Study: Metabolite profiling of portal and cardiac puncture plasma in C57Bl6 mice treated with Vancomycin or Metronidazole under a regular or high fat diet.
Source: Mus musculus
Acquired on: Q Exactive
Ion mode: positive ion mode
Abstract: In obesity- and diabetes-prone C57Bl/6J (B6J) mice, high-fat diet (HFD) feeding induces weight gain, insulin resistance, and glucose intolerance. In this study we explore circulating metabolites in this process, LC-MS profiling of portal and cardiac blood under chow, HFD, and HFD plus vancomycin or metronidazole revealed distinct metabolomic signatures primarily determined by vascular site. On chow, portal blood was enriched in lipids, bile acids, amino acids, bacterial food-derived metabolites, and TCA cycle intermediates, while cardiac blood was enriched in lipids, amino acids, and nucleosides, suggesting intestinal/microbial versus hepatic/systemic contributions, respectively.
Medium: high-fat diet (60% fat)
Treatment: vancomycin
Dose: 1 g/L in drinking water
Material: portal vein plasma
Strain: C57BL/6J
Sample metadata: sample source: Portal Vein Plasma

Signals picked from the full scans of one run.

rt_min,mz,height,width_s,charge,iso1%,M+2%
6.20,543.236,3.5e6,3,1,22,-
6.21,126.021,1.5e7,1,-,-,-
6.22,206.051,1.6e7,4,-,-,-
6.22,103.053,3.8e6,2,1,12,-
6.22,187.021,8.1e7,4,1,8,5
6.23,245.074,1.5e8,5,1,11,5
6.23,104.061,1.5e7,2,1,12,-
6.23,222.058,5.9e6,3,-,-,-
6.23,167.015,4.3e6,4,-,-,-
6.23,204.048,5.7e9,4,1,8,4
6.23,228.047,3.2e7,4,1,12,6
6.24,103.053,4.2e6,2,1,13,-
6.24,121.087,3.9e6,4,-,-,-
6.25,329.061,1.2e8,3,1,10,8
6.26,579.089,4.6e6,2,-,-,-
6.26,704.101,4.4e6,2,1,26,20
6.26,230.083,4.0e6,3,-,-,-
6.27,128.017,1.0e7,2,-,-,-
6.28,126.021,2.7e8,4,1,2,4
6.28,74.096,4.7e6,3,-,-,-
6.28,501.063,4.6e6,2,1,11,22
6.29,251.035,4.0e7,3,1,4,9
6.30,148.003,9.5e6,5,1,2,5
6.30,135.080,9.1e6,3,1,9,-
6.30,152.106,3.6e6,3,1,10,-
6.33,74.096,5.7e6,3,-,-,-
6.34,216.068,5.0e6,3,1,10,-
6.34,79.021,1.9e7,2,-,-,-
6.38,526.290,3.8e6,3,1,28,4
6.38,79.021,1.8e7,3,-,-,-
6.38,74.096,5.3e6,3,-,-,-
6.39,482.321,7.4e6,3,1,26,5
6.39,185.026,6.4e6,4,1,9,-
6.39,281.111,4.9e6,3,1,13,-
6.40,202.052,1.9e8,4,1,8,1
6.40,403.096,9.3e6,3,1,19,8
6.40,502.290,4.7e6,3,1,28,-
6.40,243.078,1.3e7,4,-,-,-
6.41,413.284,1.9e7,3,-,-,-
6.42,414.288,3.9e6,3,1,12,1
